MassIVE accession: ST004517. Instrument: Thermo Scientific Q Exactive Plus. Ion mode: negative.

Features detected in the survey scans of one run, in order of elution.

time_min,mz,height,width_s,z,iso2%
18.03,200.859,1.6e5,3,-,-
18.03,248.973,1.6e5,3,-,-
18.03,118.005,1.6e5,2,-,-
18.03,121.004,1.4e5,5,-,-
18.03,631.490,1.4e5,5,-,-
18.03,122.976,1.2e5,3,-,-
18.03,225.013,1.2e5,2,-,-
18.03,440.937,1.1e5,3,-,-
18.03,115.925,9.9e4,4,-,-
18.03,97.931,8.8e4,3,-,-
18.04,479.320,9.9e5,3,1,-
18.04,293.179,8.8e5,3,1,-
18.04,281.132,7.7e5,2,-,-
18.04,311.169,7.2e5,3,1,-
18.04,300.140,6.5e5,2,-,-
18.04,119.947,6.1e5,2,-,-
18.04,497.294,5.8e5,5,1,-
18.04,536.306,4.5e5,3,1,-
18.04,574.451,4.1e5,3,1,-
18.04,495.279,2.8e5,4,1,-
18.04,256.998,2.8e5,3,-,-
18.04,309.174,2.4e5,3,-,-
18.04,297.153,2.1e5,4,-,-
18.04,491.320,2.1e5,3,-,-
18.04,321.210,1.6e5,3,-,-
18.04,513.290,1.6e5,5,1,-
18.04,121.944,1.6e5,4,-,-
18.04,462.269,1.5e5,4,-,-
18.04,552.300,1.5e5,4,1,-
18.04,602.446,1.5e5,4,1,-
18.04,550.285,1.4e5,4,-,-
18.04,337.206,1.3e5,4,-,-
18.04,270.943,1.2e5,23,-,-
18.04,511.274,1.1e5,4,-,-
18.04,499.311,1.0e5,4,-,-
18.04,878.654,1.0e5,4,1,-
18.04,762.557,1.0e5,3,-,-
18.04,96.958,9.8e4,3,-,-
18.04,287.008,9.3e4,4,-,-
18.06,588.898,1.1e6,4,-,-
